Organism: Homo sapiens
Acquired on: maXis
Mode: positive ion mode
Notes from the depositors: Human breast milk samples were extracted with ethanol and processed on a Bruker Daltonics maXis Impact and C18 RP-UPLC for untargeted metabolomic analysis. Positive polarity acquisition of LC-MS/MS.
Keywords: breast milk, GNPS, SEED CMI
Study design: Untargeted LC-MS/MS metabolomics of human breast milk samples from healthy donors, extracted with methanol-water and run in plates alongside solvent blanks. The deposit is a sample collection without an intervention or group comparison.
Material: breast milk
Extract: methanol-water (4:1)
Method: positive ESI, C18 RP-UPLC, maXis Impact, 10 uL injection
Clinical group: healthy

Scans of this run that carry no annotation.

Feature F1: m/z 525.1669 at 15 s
383.0984:267
366.0940:156
365.0940:217
354.1093:839
347.0845:325
345.1003:719
336.1018:297
305.0709:999
287.0653:145
273.0806:316
264.0741:360
263.0595:540
255.0719:348
246.0600:151
245.0509:505
193.0582:159
192.0557:329
184.0737:608
183.0498:835
174.0447:411
165.0419:137
125.0208:146

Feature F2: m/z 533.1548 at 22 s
381.0709:58
363.0998:88
363.0625:43
362.0966:999
353.0913:404
344.0834:152
323.0815:63
321.0510:115
281.0707:222
279.0378:95
272.0648:513
263.0602:219
261.0286:70
251.0630:41
242.0575:40
200.0444:210
191.0385:416
182.0333:143

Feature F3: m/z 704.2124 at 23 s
366.1086:69
365.1057:999
362.0966:304
353.0922:52
325.1124:46
163.0593:134

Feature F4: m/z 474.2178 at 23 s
163.0586:89
145.0487:121
133.1051:85
132.1015:999
86.0971:376

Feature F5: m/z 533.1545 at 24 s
363.0946:54
362.0951:999
353.0906:391
344.0868:145
332.0869:57
321.0485:181
281.0691:223
279.0374:76
272.0647:389
263.0592:213
261.0266:57
200.0436:176
191.0381:337
182.0333:173

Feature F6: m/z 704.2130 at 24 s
366.1077:62
365.1052:999
362.0967:323
353.0910:56
325.1125:46
163.0594:137
145.0488:46

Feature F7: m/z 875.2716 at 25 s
533.6533:46
533.1563:106
363.0989:89
362.0954:999
353.0890:48

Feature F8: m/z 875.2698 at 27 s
533.1535:120
363.0995:70
362.0968:999
353.0927:53

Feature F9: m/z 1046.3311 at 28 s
534.1569:78
533.6554:159
533.1533:445
365.1055:139
363.0990:85
362.0959:999
343.1234:44
325.1128:61
163.0602:54

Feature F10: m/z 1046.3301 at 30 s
533.6558:164
533.1545:407
365.1065:159
363.0969:69
362.0969:999
343.1233:43
325.1122:73

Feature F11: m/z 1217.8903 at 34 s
876.2979:128
704.2255:76
535.1519:46
534.1552:204
533.6558:391
533.1521:999
366.1448:71
365.1012:133
363.0990:128
362.0963:978
360.1585:58
343.1231:75
325.1118:155
204.0945:44
163.0596:52

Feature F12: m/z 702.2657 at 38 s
365.1056:421
363.1039:106
362.0963:999
357.2103:96
353.0937:165
344.0815:44
343.1247:76
325.1125:147
321.0479:56
289.0907:44
281.0705:48
272.0613:61
263.0577:48
240.1373:63
182.0334:85
163.0606:442
145.0483:130

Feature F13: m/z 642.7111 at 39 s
589.9814:60
431.4589:59
374.1171:58
365.1036:120
363.1108:93
362.0958:999
353.0883:179
350.9274:61
332.9834:84
322.0465:97
321.0453:220
307.0312:67
300.0524:60
291.0347:72
281.0686:166
279.0353:101
272.0645:219
263.0573:109
261.0273:138
258.1035:57
238.9992:74
232.0241:69

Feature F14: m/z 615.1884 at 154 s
501.0304:46
491.8712:46
460.1176:40
427.0951:42
361.0303:42
338.1065:211
337.1038:999
333.0105:43
317.0531:44
301.0735:260
279.0885:67
186.0335:45
175.1156:46
124.0870:51

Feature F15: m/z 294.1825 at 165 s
275.1609:79
260.1964:172
252.1666:77
241.9464:68
223.1391:126
197.1286:196
185.1665:170
169.1317:999
167.1161:90
147.1111:289
141.1418:67
141.1010:77
140.9199:84
131.1127:85
131.0913:87
130.1335:71
130.0875:303
129.1005:353
111.0931:107
106.0465:74
104.0540:106
84.0831:226

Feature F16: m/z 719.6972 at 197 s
716.0704:520
694.3021:468
693.8026:593
692.3989:450
591.2708:688
588.3477:984
588.0076:720
576.5938:694
576.2673:859
575.9269:963
431.2921:520
382.2559:899
365.2328:419
296.1222:440
272.1342:741
227.1078:639
211.1463:544
199.0706:999
183.1523:539
175.1180:714
136.0768:548
102.0560:756

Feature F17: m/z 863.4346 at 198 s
860.2449:328
860.0217:472
821.2032:410
784.7678:415
755.9422:331
722.2928:331
695.4059:516
694.2965:402
693.8281:331
692.7455:410
686.3701:323
628.6956:396
591.2715:480
582.3345:418
243.1120:320
226.1639:334
212.1014:328
211.1461:956
183.1491:627
176.1219:361
175.1211:999
157.1054:478

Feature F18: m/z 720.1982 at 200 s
715.4011:181
712.0639:208
694.3000:175
693.7904:235
692.7191:209
692.3926:181
649.7000:185
591.2716:220
576.5981:222
576.2513:194
575.9259:174
467.3403:153
431.2935:154
382.2497:383
340.1902:302
279.1315:172
272.1361:206
271.1896:161
211.1408:257
183.1488:999
175.1164:228
104.0534:169

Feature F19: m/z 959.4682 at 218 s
858.9030:68
787.5978:41
385.2442:78
287.1797:101
286.1766:999
211.1434:231
189.1227:72
183.1489:248
171.1120:46

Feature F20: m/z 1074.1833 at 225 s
1011.1356:64
979.4548:103
978.7840:64
946.4429:60
946.1016:43
940.0784:66
897.4241:45
884.0449:42
869.3887:49
845.7209:57
797.4267:41
768.9882:41
287.1795:130
286.1767:999
211.1435:447
189.1233:129
184.1493:41
183.1496:207
86.0998:49

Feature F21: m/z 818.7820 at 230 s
753.0690:128
722.4109:121
715.3642:124
714.7188:132
649.9992:152
649.3359:135
600.2656:175
565.2927:145
340.1889:284
312.2304:134
286.1756:195
283.1293:166
263.1390:121
227.1044:278
226.1176:644
211.1446:338
199.1441:999
197.1239:138
183.1468:190
171.1481:510
136.0740:191
115.0902:179

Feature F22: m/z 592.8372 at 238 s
583.8436:275
582.3597:606
544.7967:325
507.2238:504
484.7971:196
444.2385:459
339.2022:555
313.1966:187
268.1254:343
245.1675:190
245.1279:377
244.1650:983
226.1175:999
217.1331:449
197.1280:194
197.1010:327
181.0967:277
171.1125:293
157.0989:417
147.1127:192
129.1017:236
120.0841:203

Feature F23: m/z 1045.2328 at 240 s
863.4901:370
862.4796:386
785.4429:682
784.9581:420
782.9038:348
701.8748:482
687.3824:353
658.3644:368
645.3348:428
644.8323:450
598.3183:477
572.3209:512
485.2374:463
468.2134:363
426.2388:815
415.2516:337
372.1507:999
298.1764:616
280.1644:528
243.1070:651
226.0819:390
197.1288:509

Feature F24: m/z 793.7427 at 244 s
765.4304:169
764.9275:374
764.4300:286
763.9229:737
717.0543:307
665.8606:118
622.3338:128
546.2899:141
514.1779:441
425.1344:124
340.2074:148
339.2041:337
328.1080:143
298.1745:139
284.1258:599
264.1695:120
231.0632:200
213.0854:999
211.1422:246
208.1030:138
183.1475:259
136.0782:118

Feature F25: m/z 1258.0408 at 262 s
1258.0330:171
1155.1381:165
1143.6650:134
1020.0681:110
866.4941:150
863.4769:118
862.4891:198
785.4447:116
667.3607:110
638.4285:233
526.3508:151
525.3372:294
454.3214:127
426.2771:167
426.2376:120
412.2569:394
313.1830:152
300.1837:104
299.1690:999
298.2126:160
228.1311:413
182.0879:119

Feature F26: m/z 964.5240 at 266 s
964.5221:646
960.4822:182
907.4983:323
906.9976:320
906.4878:322
850.9462:196
850.4541:275
849.9440:184
846.4166:150
845.4232:192
837.5213:157
732.3304:154
657.3790:154
507.2219:609
454.2657:399
441.2509:172
339.2023:676
328.1666:461
230.1104:178
229.1543:215
226.1188:999
217.1352:286

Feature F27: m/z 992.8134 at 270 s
863.4814:415
862.4666:497
729.4016:546
721.4572:385
622.3940:420
608.3817:544
573.3282:444
572.8370:414
572.3271:999
448.2329:501
426.2330:541
396.2237:429
365.2028:377
325.1871:654
298.1758:421
282.1794:379
280.1644:716
205.1178:772
197.1287:944
183.1487:399
169.1334:962
136.0775:409

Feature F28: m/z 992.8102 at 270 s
862.4734:593
729.4008:705
721.4625:644
622.3923:467
608.3731:531
603.3481:531
572.8309:719
572.3303:811
509.3105:480
495.2914:421
448.2290:573
426.2339:480
408.2206:514
325.1854:896
298.1757:816
282.1810:591
280.1671:679
211.1447:594
205.1195:606
197.1289:999
183.1480:412
169.1317:732

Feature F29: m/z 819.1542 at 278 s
692.3677:310
473.2430:244
410.2352:241
354.1753:312
340.1646:252
318.1501:205
261.1255:245
245.1284:295
233.1283:236
227.0972:222
226.1196:999
217.1341:204
211.1434:468
209.0926:226
199.1059:238
198.1239:374
185.1639:474
183.1505:640
169.1323:243
136.0758:324
120.0790:279
110.0724:247

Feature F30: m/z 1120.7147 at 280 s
1038.5493:258
1038.0515:388
1037.5458:413
578.2986:355
566.3279:409
480.3195:288
473.2366:540
453.2458:401
436.2544:252
410.2391:660
367.2349:335
340.1613:461
324.2260:241
318.1441:357
282.1813:273
268.1643:514
233.1279:272
226.1184:999
217.1345:329
211.1432:540
183.1494:534
169.0970:288

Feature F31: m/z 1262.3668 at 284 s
1073.0707:273
1072.5646:496
1072.0575:788
1071.5574:672
974.4980:358
973.9991:283
973.5001:447
889.5430:264
578.2974:424
566.3297:436
473.2442:297
453.2428:398
410.2390:660
367.2312:547
340.1629:333
318.1425:397
268.1641:542
233.1267:330
226.1177:999
211.1447:356
183.1497:424
169.0951:268

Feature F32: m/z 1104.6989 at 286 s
1072.5398:347
1072.0566:611
1071.5583:506
973.5027:234
776.4682:232
683.3790:278
473.2402:426
465.2151:254
453.2530:280
410.2403:464
340.1666:274
324.2297:283
318.1439:296
282.1792:281
268.1647:580
245.1277:292
226.1172:999
211.1450:504
198.1216:306
183.1484:375
169.0957:262
136.0733:298

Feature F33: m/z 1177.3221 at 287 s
1073.0596:334
1072.5751:385
1072.0594:680
1071.5570:581
973.9980:364
973.5006:450
566.3312:478
473.2385:555
453.2444:475
410.2413:825
367.2325:741
340.1595:595
318.1446:377
269.1705:349
268.1658:827
261.1197:343
245.1314:322
227.1174:327
226.1187:999
211.1438:911
183.1500:571
169.0951:433

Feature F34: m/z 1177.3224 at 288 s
1072.5638:360
1072.0621:676
1071.5551:539
974.0037:250
973.4990:252
578.3019:289
566.3299:371
473.2379:471
465.2116:253
453.2479:290
410.2388:603
367.2328:322
340.1604:291
282.1808:294
268.1651:472
245.1263:331
233.1272:332
226.1190:999
217.1322:327
211.1445:431
198.1222:307
183.1479:331

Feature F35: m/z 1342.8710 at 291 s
1168.6160:327
1167.6078:686
682.8650:327
671.3937:351
584.8051:565
584.3056:548
578.2980:360
566.3235:430
473.2397:489
465.2140:294
453.2448:551
437.2177:562
410.2368:686
367.2335:464
340.1609:525
318.1391:462
268.1657:461
245.1260:344
244.1633:338
226.1181:999
211.1429:464
169.0961:422

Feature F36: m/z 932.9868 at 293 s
584.3098:250
578.2941:197
566.3268:248
480.3186:188
473.2404:285
453.2440:189
437.2183:175
410.2385:340
367.2336:271
340.1661:216
318.1456:286
268.1645:304
245.1261:324
244.1647:184
233.1281:197
226.1190:999
217.1313:211
211.1437:499
198.1222:188
183.1495:462
169.0967:175
136.0748:267

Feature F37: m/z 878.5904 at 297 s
729.7528:133
598.3095:263
511.2859:176
365.2079:171
354.1661:143
327.1646:137
324.1783:149
323.1739:229
311.2120:138
245.1252:149
227.1187:152
226.1584:208
226.1174:999
217.1304:147
212.1438:156
211.1414:368
200.1353:161
198.1206:418
183.1489:544
120.0818:144
110.0732:172
84.0450:132

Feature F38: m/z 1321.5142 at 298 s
1310.1609:244
1236.6420:293
1235.6238:272
1121.5773:268
1120.5662:264
975.5532:250
825.3878:269
728.4402:227
699.3436:251
566.3229:258
565.2960:213
465.2089:248
452.2230:225
437.2143:223
436.2543:239
410.2392:416
340.1854:248
318.1455:324
268.1630:300
226.1204:999
215.1439:216
183.1472:255

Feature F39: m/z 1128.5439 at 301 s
1059.6219:160
946.5285:133
697.3682:176
663.3685:131
624.3661:227
598.3042:162
511.2876:216
507.2211:154
470.2395:254
453.2479:174
440.2531:132
436.2553:345
366.1384:140
354.1788:173
327.1668:181
323.1692:181
260.1061:148
227.1190:172
226.1519:161
226.1173:999
211.1436:416
183.1494:478

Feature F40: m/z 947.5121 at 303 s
624.3699:143
578.2981:144
473.2360:143
453.2417:127
436.2545:247
410.2393:153
354.1786:200
340.1636:194
325.1837:131
323.1714:310
318.1454:137
227.1193:148
226.1512:165
226.1185:999
217.1296:146
211.1430:395
198.1244:200
183.1476:591
169.1319:179
169.0980:142
136.0747:149
115.0862:187

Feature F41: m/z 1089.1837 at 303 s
677.3973:142
624.3771:138
511.2872:187
473.2398:137
436.2536:333
410.2383:300
367.2303:164
354.1760:152
340.1627:165
339.1997:166
327.1659:219
323.1699:279
268.1633:160
245.1298:145
227.1185:206
226.1192:999
211.1439:497
198.1226:241
183.1488:353
169.0980:146
129.1042:130
120.0797:130

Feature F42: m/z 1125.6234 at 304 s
1060.6193:102
905.4976:115
863.4854:134
744.7408:140
697.3648:126
624.3706:237
512.3008:139
511.2867:180
453.2467:155
436.2520:452
397.2247:175
354.1765:130
342.1833:103
341.1829:260
339.2457:119
324.2274:120
323.1750:268
257.1241:165
226.1177:999
211.1454:221
198.1269:194
183.1470:441

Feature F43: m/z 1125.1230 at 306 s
1060.6014:165
831.4370:131
727.9119:155
471.2564:136
448.2241:144
440.2537:157
436.2558:310
415.2717:161
410.2394:147
408.2593:240
341.1761:250
324.2243:169
323.1646:144
257.1201:157
226.1176:999
211.1402:213
198.1202:188
183.1532:248
159.0889:142
136.0770:181
115.0875:170
110.0694:133

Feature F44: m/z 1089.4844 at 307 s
776.4685:145
697.3824:118
624.3730:244
511.2899:147
453.2484:184
437.2567:109
436.2551:312
422.2368:126
408.2609:134
354.1772:137
340.1668:117
323.1709:225
268.1617:137
245.1286:238
226.1173:999
212.1411:116
211.1429:284
198.1241:193
197.1284:152
183.1484:414
169.1327:286
115.0876:188

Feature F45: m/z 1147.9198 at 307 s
1143.6396:148
598.3027:219
511.2879:154
480.3204:170
473.2419:228
470.2451:252
453.2449:230
436.2570:421
422.2365:160
410.2391:172
367.2334:148
354.1760:167
340.1595:179
268.1663:155
245.1310:168
227.1180:176
226.1168:999
211.1428:342
198.1228:197
183.1481:165
169.1312:146
169.0970:148

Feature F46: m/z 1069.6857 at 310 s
1059.6248:124
905.4835:135
753.4434:125
697.3639:163
640.8828:146
640.3735:261
624.3672:194
598.3135:203
533.3109:152
511.2858:216
507.2247:146
484.7858:142
436.2555:276
354.1768:206
339.2007:146
327.1636:172
323.1697:370
226.1184:999
211.1429:410
198.1230:154
197.1285:119
183.1483:520

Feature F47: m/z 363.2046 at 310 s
271.0327:45
260.1119:51
255.1257:46
240.1033:46
237.1001:999
219.0909:256
201.0817:117
187.9892:44
183.0721:46

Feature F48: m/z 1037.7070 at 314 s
624.3783:186
598.3010:250
566.3254:146
507.2179:187
480.3141:142
470.2422:251
453.2411:194
452.2867:161
436.2555:258
412.2431:164
410.2434:180
286.1374:252
282.1807:193
268.1316:308
245.1255:252
227.1174:140
226.1172:999
211.1413:245
198.1223:248
185.0888:221
183.1498:305
169.0956:207

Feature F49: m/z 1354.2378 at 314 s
1335.6825:476
1334.6755:485
1171.6227:686
1167.5991:578
942.4962:443
682.3619:490
578.3013:745
566.3244:766
473.2425:999
465.2146:635
453.2449:551
410.2377:949
367.2341:742
340.1589:485
282.1785:438
268.1620:996
244.1677:620
233.1300:490
226.1170:994
211.1449:557
183.1490:755
169.0976:490

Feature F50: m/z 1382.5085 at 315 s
1365.7517:360
1364.7295:728
1363.7223:999
1285.7003:446
1284.7045:334
1168.6097:374
1167.6112:396
961.4868:320
736.3671:380
683.3766:282
636.3000:317
578.3005:425
566.3239:296
480.3164:367
465.2122:282
460.2174:302
410.2411:599
367.2305:416
268.1646:579
261.1191:272
244.1641:316
226.1178:592

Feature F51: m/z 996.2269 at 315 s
862.4824:174
697.3730:160
624.3705:201
598.3041:166
511.2834:190
453.2422:161
436.2552:242
399.2237:321
381.2109:266
371.2303:219
354.1774:296
339.1974:174
327.1675:217
323.1727:375
286.1392:366
268.1272:345
226.1187:999
212.1418:172
211.1436:398
198.1236:195
197.1256:156
183.1478:482

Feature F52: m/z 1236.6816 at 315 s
1060.6217:129
1059.6201:191
946.5309:191
905.4879:117
533.3028:108
511.2856:177
436.2574:262
408.2551:106
381.2109:220
342.1862:196
341.1814:999
339.2025:121
323.1719:230
309.1585:111
286.1409:175
268.1315:159
226.1183:965
211.1433:139
199.1169:106
198.1229:105
183.1467:148
116.0730:115

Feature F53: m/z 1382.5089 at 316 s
1365.7386:452
1364.7271:764
1363.7317:999
1284.7151:441
1167.6111:356
961.4796:365
776.4690:379
736.3652:393
584.3100:457
578.2977:570
566.3323:529
549.3415:352
473.2337:654
465.2131:346
460.2184:561
453.2447:451
410.2408:768
367.2321:549
268.1648:608
244.1635:461
226.1185:606
183.1480:416

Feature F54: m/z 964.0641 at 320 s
578.2853:125
484.2619:137
453.2475:199
440.2534:126
436.2558:117
422.2282:118
408.2244:143
365.1961:132
354.1787:203
349.1843:118
340.1617:141
327.1661:180
323.1689:196
245.1283:299
227.0979:158
226.1182:999
211.1439:425
198.1226:311
197.1287:141
183.1514:322
120.0794:144
86.0979:152

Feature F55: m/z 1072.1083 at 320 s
862.4762:147
697.3726:141
626.3788:127
624.3687:265
598.2969:196
533.3136:156
511.2834:285
453.2459:160
437.2580:140
436.2505:424
426.2393:173
408.2646:136
354.1776:271
325.1917:142
323.1712:379
233.1285:151
226.1589:127
226.1181:999
211.1444:417
198.1217:207
183.1462:560
101.0690:163

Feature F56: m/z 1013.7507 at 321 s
624.3668:346
598.2983:125
511.2897:132
454.2361:130
436.2474:242
410.2410:166
367.2303:245
354.1751:192
327.1638:160
323.1783:174
295.1753:127
245.1292:165
233.1281:131
227.1010:132
226.1182:999
211.1453:310
198.1256:146
183.1472:381
169.1367:131
136.0741:201
110.0740:129
86.0981:134

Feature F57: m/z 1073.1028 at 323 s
640.3878:173
511.2852:133
507.2235:160
493.2750:138
483.2895:163
453.2455:184
436.2539:307
367.2346:140
354.1787:133
327.1662:159
323.1702:411
322.1717:141
280.1620:170
245.1266:142
226.1543:144
226.1197:999
214.1586:180
211.1431:304
198.1217:223
197.1282:150
183.1503:493
110.0699:160

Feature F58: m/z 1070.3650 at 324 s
862.4717:125
640.3709:153
624.3666:184
604.3297:165
598.3018:222
511.2907:275
453.2405:136
436.2540:262
408.2600:126
354.1787:261
340.1602:191
327.1711:174
323.1689:416
227.1185:173
226.1183:999
211.1460:368
198.1210:165
197.1262:177
183.1495:495
115.0843:134
110.0720:160
101.0689:167

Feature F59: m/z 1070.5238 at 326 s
862.4742:107
753.4404:110
624.3665:186
598.2939:102
480.3163:106
453.2433:169
452.2850:135
440.2588:127
436.2538:230
408.2588:134
392.1992:121
340.1568:145
339.2059:131
327.1685:280
323.1740:304
245.1386:144
226.1178:999
211.1459:239
198.1197:117
183.1477:350
169.1307:130
115.0863:117

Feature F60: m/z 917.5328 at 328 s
862.4753:163
753.4489:224
640.3866:197
624.3669:177
511.2896:163
453.2420:376
436.2593:172
408.2219:195
396.2248:174
355.1808:200
354.1808:456
342.1995:168
325.1844:203
323.1664:262
268.1296:185
227.1217:206
226.1182:999
217.1258:193
211.1413:286
198.1230:229
183.1478:616
183.1158:170

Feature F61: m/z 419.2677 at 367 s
419.2654:54
283.1422:113
266.1347:102
265.1313:999
248.1240:43
247.1208:500
229.1103:196
211.0991:102

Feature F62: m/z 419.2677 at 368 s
283.1455:128
267.1432:56
266.1408:79
265.1322:999
248.1284:68
247.1214:732
229.1116:203
211.1019:103

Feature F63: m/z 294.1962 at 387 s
277.1541:59
276.1573:131
275.1494:999
257.1428:274
240.1337:57
239.1314:201
223.0985:51
223.0512:183
185.0312:125
167.0219:319
164.8659:56
163.1489:58
153.0032:59
149.0110:216
143.0805:50
137.0097:52
133.0953:51
131.0008:227
112.0299:75
107.0871:85
103.0768:51
95.0873:55
